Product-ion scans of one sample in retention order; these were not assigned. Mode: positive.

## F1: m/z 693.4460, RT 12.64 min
266.1035|3; 286.1327|3; 292.2844|7; 312.0134|3
418.8821|3; 493.0390|3; 501.1748|3; 512.3683|4
578.5237|3; 604.3975|8; 634.1443|6; 636.1771|4
650.4522|3; 656.7599|3; 658.4570|3; 663.9462|3
676.3326|3; 693.4529|100

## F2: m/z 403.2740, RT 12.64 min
81.0757|100; 83.0834|45; 121.0989|41; 132.0830|31
138.1407|33; 149.0473|51; 161.0495|39; 167.0615|30
176.0642|33; 178.1716|32; 189.0723|45; 189.0800|29
189.1249|34; 202.0708|44; 203.1879|44; 285.2608|56
297.2581|35; 340.1219|32

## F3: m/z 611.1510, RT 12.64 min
56.9805|37; 131.0885|44; 223.0603|35; 267.0018|100
274.1429|26; 282.0586|31; 285.1466|22; 311.1722|21
355.0506|19; 355.0672|39; 356.0881|20; 411.1630|20
429.0826|18; 484.6563|20; 489.7229|19; 535.6657|25
549.4633|22; 571.3810|19

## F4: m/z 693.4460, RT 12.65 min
310.1204|17; 399.1676|32; 409.1970|24; 432.8028|19
434.0372|23; 469.1375|35; 507.0167|24; 520.3759|21
547.2753|17; 633.1608|36; 634.1482|100; 635.1346|43
635.1569|31; 635.1801|20; 641.9398|42; 649.1419|18
673.4059|22; 677.1592|19

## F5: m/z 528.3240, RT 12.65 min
106.0531|100; 107.0643|85; 107.9762|51; 137.0591|54
211.0398|62; 217.0860|51; 223.0494|51; 303.1284|54
328.2527|54; 343.3462|54; 469.1722|64; 470.2029|56
475.1370|62; 475.2700|69; 483.2107|62; 484.3791|72
502.2877|100; 510.4465|79

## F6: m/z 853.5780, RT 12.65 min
422.1815|4; 505.0804|6; 564.0758|3; 572.5969|4
579.0431|3; 581.2841|4; 657.4652|3; 659.9996|3
679.5102|5; 710.4853|8; 767.4885|3; 824.5330|3
826.4973|4; 832.5031|4; 838.7939|3; 849.3881|7
853.5856|100

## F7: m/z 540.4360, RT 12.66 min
89.0628|24; 90.0930|21; 120.0829|27; 126.0883|19
133.0858|18; 138.0916|100; 156.1026|80; 156.1132|26
157.1119|21; 174.1134|42; 177.1154|20; 207.0117|15
220.9029|15; 435.8409|15; 504.4359|21; 522.4461|35
522.4689|52; 523.4614|35

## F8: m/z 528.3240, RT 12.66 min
125.0604|29; 199.1430|29; 247.2112|31; 343.1560|33
346.1682|39; 349.9929|39; 371.8005|44; 372.7960|31
374.1681|34; 431.3196|100; 455.9547|38; 483.3364|48
487.2817|33; 487.3796|33; 488.2818|49; 501.2941|39
502.2723|59; 511.3066|31

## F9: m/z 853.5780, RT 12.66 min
121.0345|13; 319.1830|5; 385.1532|5; 476.0758|7
486.2536|6; 493.7273|5; 558.0883|8; 561.3766|5
607.1604|4; 623.4886|4; 742.9651|4; 753.9209|7
770.5701|5; 797.3875|6; 836.8194|5; 837.2657|5
837.5851|7; 853.5747|100

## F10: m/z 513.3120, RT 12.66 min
107.0928|34; 131.0722|33; 133.0850|28; 224.1174|32
231.1040|30; 249.1333|32; 257.2724|55; 273.1845|54
274.1867|29; 295.2145|65; 344.1751|30; 345.1857|57
345.1975|45; 351.8595|29; 371.2305|100; 415.3104|46
467.4064|35; 473.2939|51

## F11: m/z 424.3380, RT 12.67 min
100.0746|19; 100.0836|20; 110.0632|9; 111.0436|48
112.0480|9; 128.0721|100; 159.1039|24; 163.0697|10
163.1467|18; 182.1517|13; 182.1611|22; 182.1698|18
183.1585|13; 210.1422|36; 210.1498|86; 211.1544|10
319.1445|9; 365.2258|13

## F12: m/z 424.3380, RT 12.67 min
101.0619|14; 111.0426|36; 120.0312|7; 128.0715|28
128.0789|21; 129.0767|11; 175.0582|10; 182.1608|8
191.0882|10; 210.1485|100; 224.2004|18; 228.0634|9
316.1215|9; 363.2943|8; 383.2387|19; 383.2964|25
383.3100|11; 385.1763|11

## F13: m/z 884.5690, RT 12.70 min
403.0686|1; 467.2947|1; 489.6779|1; 546.9024|1
546.9589|1; 583.3765|2; 613.8202|1; 616.8008|1
625.4807|1; 645.1077|1; 707.3102|3; 720.2958|1
756.4983|1; 782.5213|1; 802.9552|1; 858.5183|1
868.0624|1; 884.5676|100

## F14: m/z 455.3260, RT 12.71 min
111.1227|13; 160.0811|12; 171.0032|15; 189.0048|22
207.1482|15; 228.2347|10; 288.1409|12; 301.2354|13
302.1575|13; 316.1656|10; 329.1551|10; 365.3206|35
414.3033|53; 415.2158|10; 415.2870|20; 415.3050|100
416.2975|21; 439.3443|35

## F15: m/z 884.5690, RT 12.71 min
147.1070|1; 386.7879|3; 394.1846|2; 417.2241|2
437.3521|2; 495.3317|2; 524.9296|2; 621.4030|1
627.2004|1; 695.9071|1; 766.4361|1; 780.7905|1
812.4697|3; 839.3430|2; 868.2387|2; 868.5029|2
869.0496|1; 884.5695|100

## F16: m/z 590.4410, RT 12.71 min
59.0516|46; 101.0575|31; 101.0627|32; 201.1483|37
234.1532|40; 311.1761|36; 321.1169|34; 333.2307|36
334.2043|34; 367.0245|30; 401.2985|95; 421.9167|100
497.3152|31; 549.3654|40; 550.4081|34; 566.3780|58
572.3531|37; 572.4734|63

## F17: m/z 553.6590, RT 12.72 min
71.0876|74; 89.0631|51; 123.0521|51; 177.1149|45
196.1327|51; 199.1493|43; 266.8812|51; 270.2552|100
276.1231|49; 282.2751|70; 293.1861|96; 306.3313|62
310.1428|43; 318.2111|45; 341.1899|43; 368.0935|51
494.4373|62; 538.2310|49

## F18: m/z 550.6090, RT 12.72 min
85.0671|49; 89.0671|61; 177.1165|40; 180.1832|40
188.1081|42; 257.0803|44; 277.2151|100; 288.0734|58
299.3617|44; 307.1910|98; 315.1890|37; 396.3182|51
409.2528|44; 411.3804|40; 421.2269|35; 463.7330|35
501.3394|56; 529.3494|37

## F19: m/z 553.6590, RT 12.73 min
109.1015|50; 139.0766|60; 193.0234|82; 223.0687|55
247.2081|47; 270.6970|100; 287.1626|55; 329.1311|50
371.3205|52; 421.3046|50; 482.4263|52; 491.4561|75
495.3340|47; 507.3360|52; 518.0250|65; 536.4771|70
543.3345|82; 551.2051|57

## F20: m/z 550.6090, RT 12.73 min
133.0921|100; 137.1326|59; 177.1049|59; 220.1318|54
232.1257|74; 252.1887|72; 281.0403|77; 281.2028|72
305.0968|64; 317.2140|62; 421.9472|69; 434.2996|56
486.4449|59; 501.4367|56; 509.3684|74; 511.3841|85
514.4092|62; 538.7996|59

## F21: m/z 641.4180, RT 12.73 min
640.9316|3; 640.9599|1; 641.4334|100

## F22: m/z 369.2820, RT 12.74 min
79.0607|23; 82.9458|23; 91.0605|27; 95.0851|33
98.1064|21; 109.1007|46; 123.1154|100; 125.0283|33
135.0311|21; 149.0591|48; 165.0973|30; 197.0495|23
211.0632|34; 221.1214|22; 230.1112|22; 235.1513|25
267.1228|21; 295.1602|39

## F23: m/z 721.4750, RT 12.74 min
118.0989|4; 175.1343|4; 199.1282|7; 279.1832|3
364.2185|3; 397.4281|4; 443.3560|3; 534.3962|4
545.3646|4; 590.3460|3; 622.3771|4; 625.4319|2
659.3808|5; 660.3181|4; 676.4314|10; 677.2780|3
705.2440|4; 721.4664|100

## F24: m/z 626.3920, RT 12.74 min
115.0734|41; 157.1332|48; 166.1284|40; 175.1379|100
217.1833|40; 252.1952|38; 256.2608|48; 270.2193|49
339.2664|35; 365.3680|46; 388.2807|48; 425.3084|35
435.2837|46; 494.3328|37; 498.0745|37; 564.4708|37
579.4322|38; 604.8308|38

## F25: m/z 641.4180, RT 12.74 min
640.9234|4; 641.4327|100

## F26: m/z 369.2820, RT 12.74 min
81.0761|50; 85.1062|100; 107.0465|52; 111.1219|64
122.0696|52; 163.1171|91; 165.0912|80; 189.0792|98
193.0887|55; 196.0782|52; 207.2237|64; 221.1114|59
230.1950|75; 240.1083|70; 245.1809|64; 275.1541|55
337.1879|70; 354.2300|98

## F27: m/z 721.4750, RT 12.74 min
171.1023|9; 239.1232|4; 308.2537|4; 361.2239|7
378.1898|4; 505.3621|5; 519.3577|4; 528.3202|7
533.3738|6; 575.3997|5; 579.4610|7; 609.3278|7
613.0898|5; 621.0510|4; 629.3463|5; 663.4942|6
669.4762|12; 721.4654|100

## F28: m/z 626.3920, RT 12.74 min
113.0595|51; 193.1401|44; 231.1554|51; 270.2470|41
276.2253|44; 279.0551|78; 293.0761|47; 355.0810|90
373.1617|42; 453.0885|83; 455.9077|51; 543.4275|56
565.4133|53; 568.3636|46; 597.3995|100; 598.7189|44
609.4177|44; 624.6481|49

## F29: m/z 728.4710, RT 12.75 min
89.0646|3; 97.1060|5; 144.0755|2; 161.0662|2
166.0894|3; 177.1098|2; 227.2397|2; 242.8685|2
275.8817|2; 302.0529|2; 314.7449|2; 334.1989|2
350.1487|2; 363.1057|2; 460.9808|2; 665.4055|2
714.3992|2; 728.4750|100

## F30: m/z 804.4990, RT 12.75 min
133.0762|1; 149.0593|1; 184.0855|2; 194.1405|5
309.0031|1; 413.2633|1; 413.2793|3; 414.2703|3
459.7127|1; 514.3759|2; 546.0616|1; 624.1666|1
718.1970|1; 720.5876|2; 730.4731|2; 768.5836|2
774.9824|2; 804.5034|100

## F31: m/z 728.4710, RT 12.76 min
115.0720|2; 117.0952|4; 132.0754|2; 133.0905|4
166.0855|4; 203.0402|3; 210.1208|6; 219.1833|2
380.3485|2; 414.5094|2; 466.3822|3; 489.2443|2
536.5117|3; 589.5041|4; 603.4044|3; 693.9808|2
706.1564|2; 728.4738|100

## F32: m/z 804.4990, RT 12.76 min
173.1255|2; 177.1080|2; 197.0761|2; 233.1878|2
298.3194|1; 311.2168|2; 413.2664|18; 414.2743|14
415.2776|1; 431.2646|1; 520.2748|1; 522.4062|2
718.3839|1; 774.9843|2; 775.5129|5; 776.0129|2
789.0322|1; 804.5067|100

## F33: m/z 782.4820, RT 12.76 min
60.9745|1; 133.0969|1; 256.1884|1; 265.1766|1
393.2828|1; 393.3015|8; 413.2517|2; 413.2716|2
414.2692|1; 415.4250|2; 526.2670|1; 599.9577|1
659.9508|1; 725.5167|2; 737.0746|2; 752.9809|1
753.4780|2; 782.4901|100

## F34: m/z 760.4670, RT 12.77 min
89.0579|1; 117.0935|2; 117.0987|1; 174.1301|1
177.1058|1; 177.1191|1; 199.1326|1; 232.1621|1
287.6830|2; 321.2379|1; 341.3365|1; 406.2936|1
483.3555|1; 548.9783|1; 626.2319|1; 731.9754|2
753.0359|1; 760.4772|100

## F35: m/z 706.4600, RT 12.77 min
89.0589|2; 149.1330|2; 175.1048|3; 177.1206|5
222.1551|2; 232.1315|2; 265.1768|6; 377.2197|5
397.3037|3; 426.2289|2; 471.4863|2; 513.6927|3
579.8298|2; 617.1517|2; 661.4163|4; 665.4512|3
688.5591|3; 706.4683|100

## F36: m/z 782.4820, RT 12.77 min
133.0851|1; 186.1102|1; 338.2277|2; 347.2935|1
393.2957|15; 413.2704|10; 414.1254|1; 533.2908|2
544.5649|1; 574.8472|1; 661.5794|1; 730.4707|1
752.4943|2; 752.9973|4; 753.5009|3; 754.0029|1
754.5157|1; 782.4890|100

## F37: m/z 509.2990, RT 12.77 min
113.0964|16; 166.0532|14; 192.9508|13; 203.0398|19
281.8458|16; 298.2800|27; 309.0678|62; 342.1970|15
379.7414|13; 412.2473|15; 451.3776|16; 453.7291|23
467.3359|13; 467.3625|15; 468.3000|14; 468.3452|92
468.3667|100; 469.3643|26

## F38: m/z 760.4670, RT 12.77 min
111.0759|1; 131.0754|1; 133.0871|2; 159.1443|1
161.1113|1; 173.1109|1; 177.1095|1; 211.1022|1
315.0647|1; 482.3383|2; 515.0003|2; 678.9822|1
707.7619|1; 730.9883|1; 731.4652|1; 731.4886|1
751.1197|1; 760.4775|100

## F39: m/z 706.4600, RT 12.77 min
89.0618|3; 126.1410|5; 144.0752|3; 175.1034|4
177.1094|3; 188.1029|4; 232.1343|6; 255.1470|3
301.2113|3; 359.0370|3; 359.2602|4; 524.1147|3
534.3982|3; 569.3226|3; 651.2197|3; 670.4584|5
702.3863|3; 706.4673|100

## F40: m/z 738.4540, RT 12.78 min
117.0595|1; 133.0881|1; 161.1257|1; 205.0890|1
206.0667|1; 282.2589|1; 297.3183|1; 311.2864|1
399.2679|1; 441.2721|1; 453.1247|1; 597.4756|1
617.3938|1; 685.3616|1; 703.5276|1; 708.9736|3
709.4578|2; 738.4629|100

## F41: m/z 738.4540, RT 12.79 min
118.0518|1; 219.1275|1; 221.1351|1; 237.1386|1
327.0074|1; 339.1922|1; 341.3398|1; 455.1367|1
469.0846|1; 476.0578|1; 489.4787|1; 577.3892|1
598.4983|1; 616.5067|1; 701.5037|1; 709.4598|1
729.9663|1; 738.4644|100

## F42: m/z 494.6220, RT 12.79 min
225.1338|55; 278.1817|50; 309.1733|55; 323.1292|45
348.1540|57; 350.2037|45; 353.1724|45; 377.3388|45
398.1846|43; 413.2693|50; 413.3217|43; 414.3191|100
414.3439|59; 448.2817|57; 453.2329|43; 453.3339|45
469.0364|50; 478.3543|86

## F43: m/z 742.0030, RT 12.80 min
79.0602|15; 103.0535|12; 210.1278|25; 282.2181|18
386.3694|21; 412.1833|15; 421.2299|12; 432.2023|14
439.3916|34; 471.1866|12; 553.4234|16; 708.4493|100
708.4850|32; 708.9593|47; 708.9956|16; 709.4661|19
714.4307|13; 725.5150|13

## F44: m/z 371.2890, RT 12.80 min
101.0559|42; 101.0604|62; 109.0964|13; 109.1039|15
111.0386|19; 111.0442|48; 111.0503|100; 129.0533|91
129.0628|34; 158.9662|13; 219.9872|14; 256.1493|19
325.2524|16; 325.3015|14; 329.9826|12; 340.2058|27
355.0772|12; 371.2865|13

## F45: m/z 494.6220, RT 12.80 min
104.1022|42; 125.0214|78; 133.0870|100; 133.1001|52
135.1211|48; 172.0910|48; 188.9921|44; 201.1624|46
225.0514|42; 231.0007|48; 273.1292|60; 283.1731|40
338.1979|40; 364.1865|48; 413.2738|48; 415.3369|62
417.4203|70; 446.2737|56

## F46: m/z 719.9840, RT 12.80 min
87.0457|7; 188.1019|5; 189.1116|6; 251.1322|6
279.2552|5; 319.3110|8; 334.1494|7; 351.2209|6
489.3144|15; 494.9740|9; 533.0131|6; 686.4514|100
686.9344|12; 686.9645|27; 687.4612|8; 687.9725|5
703.5353|6; 703.6152|6

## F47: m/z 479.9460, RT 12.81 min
78.9813|9; 103.0238|9; 141.0695|9; 156.0531|36
161.1433|34; 165.1485|18; 183.0874|9; 203.1834|12
239.1529|8; 295.0941|9; 309.1985|8; 341.2225|12
367.1367|16; 368.1549|8; 371.1664|13; 391.1919|14
432.2825|13; 439.3095|100

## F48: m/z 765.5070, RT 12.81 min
115.0751|1; 205.1473|1; 289.1664|1; 355.1231|1
377.1764|1; 475.2492|1; 523.3336|1; 552.5245|1
592.2658|1; 633.4568|2; 669.5070|1; 675.4861|1
678.9257|1; 686.9423|2; 708.4523|3; 708.9684|1
731.4850|2; 765.5137|100

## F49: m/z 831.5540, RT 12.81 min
147.0616|3; 147.0748|4; 207.0320|3; 221.0810|8
281.0509|7; 355.0428|2; 355.0611|14; 355.0746|34
356.0870|3; 415.0337|4; 429.0909|7; 430.3739|4
490.0947|4; 503.1029|4; 576.2963|2; 667.8203|2
686.4484|4; 831.5577|100

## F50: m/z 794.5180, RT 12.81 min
212.1495|2; 311.2450|5; 421.3241|6; 435.2202|2
483.2389|2; 500.2121|4; 500.4141|7; 551.5107|2
589.3926|2; 620.7466|4; 664.9341|3; 664.9559|4
665.4264|4; 697.9230|2; 708.4709|5; 766.5154|4
789.3975|2; 794.5259|100

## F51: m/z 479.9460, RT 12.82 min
87.0448|31; 156.0512|34; 156.0571|90; 157.0595|88
157.1377|55; 173.0558|100; 177.1114|37; 189.1565|46
192.9829|49; 239.0666|31; 318.1604|87; 337.1877|30
352.2146|48; 367.1377|87; 387.2446|36; 439.2896|93
453.3435|30; 469.2956|30

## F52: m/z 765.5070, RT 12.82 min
248.0942|2; 263.1317|1; 279.2155|2; 313.2265|2
351.2280|1; 353.2295|2; 364.8729|2; 499.3836|3
568.1828|2; 598.3437|2; 686.2326|2; 708.4695|4
708.4943|3; 708.9614|3; 710.6047|2; 723.9943|3
748.5350|2; 765.5098|100

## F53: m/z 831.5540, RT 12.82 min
221.0723|3; 221.0833|7; 281.0608|14; 298.8177|5
341.0163|3; 355.0707|56; 356.0746|3; 415.0514|3
429.0896|7; 430.0857|3; 498.8055|3; 577.1378|4
664.4397|5; 664.9175|3; 664.9642|3; 700.4535|6
716.4350|3; 831.5568|100

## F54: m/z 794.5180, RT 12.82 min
115.0674|45; 232.1259|27; 383.3887|24; 402.7981|22
557.4440|37; 585.4180|23; 642.8517|32; 664.9449|20
664.9781|20; 665.4503|87; 686.4678|100; 687.6027|21
693.4603|29; 708.9684|37; 735.4656|45; 737.4243|24
761.3751|28; 783.4191|20

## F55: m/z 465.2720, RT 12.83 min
67.0542|26; 133.0887|32; 239.1290|28; 253.1942|44
313.1571|32; 317.1578|42; 326.0865|46; 330.2216|26
331.1207|61; 341.3524|42; 350.2343|26; 399.2849|38
424.2706|30; 425.2605|100; 425.2850|65; 425.3026|75
425.3322|74; 447.2323|33

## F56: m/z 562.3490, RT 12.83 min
67.0545|34; 89.0665|26; 104.9923|28; 158.0923|100
165.0980|94; 216.0618|41; 217.1378|59; 323.2211|29
333.2019|28; 377.1654|33; 379.1270|32; 397.1265|80
441.1826|44; 480.7336|28; 515.4938|49; 515.5209|98
519.4276|40; 545.3102|28

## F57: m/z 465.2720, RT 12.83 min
145.1051|29; 153.1340|11; 167.0243|9; 183.0959|9
203.1359|12; 219.2154|11; 221.0738|13; 316.0802|16
339.1562|8; 385.0260|15; 423.2639|11; 424.2177|23
425.2488|8; 425.2876|100; 425.3521|10; 428.7323|8
448.3171|9; 449.2300|8

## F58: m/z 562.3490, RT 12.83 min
182.0167|58; 192.9462|81; 221.1570|35; 241.0057|35
317.0675|38; 322.9338|42; 331.2654|46; 363.2484|35
374.3017|35; 394.3132|92; 405.1395|50; 406.2222|48
423.1993|35; 433.2817|35; 439.8113|100; 500.4681|60
527.3772|44

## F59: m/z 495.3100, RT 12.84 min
81.0697|75; 89.0576|40; 110.0988|52; 133.0866|69
215.0556|44; 259.2110|40; 269.1605|52; 309.1118|56
383.3204|46; 413.2822|46; 413.2921|83; 414.9871|46
415.3534|67; 427.3278|100; 439.1953|94; 439.2481|48
454.3352|73; 455.3266|54

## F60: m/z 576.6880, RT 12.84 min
119.0863|55; 177.1135|97; 185.0757|53; 236.1209|58
286.1613|53; 297.2708|58; 321.2140|53; 347.1976|55
397.3458|66; 405.2175|55; 457.2919|66; 488.4230|74
517.3554|63; 519.2956|55; 535.8988|95; 537.4133|100
558.4083|55; 559.2323|61

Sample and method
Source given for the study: cover crops
Preparation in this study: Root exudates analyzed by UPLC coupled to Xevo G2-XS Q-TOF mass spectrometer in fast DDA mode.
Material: root exudate
Project: CoverCrop RootExudates LCMS/MS DDA
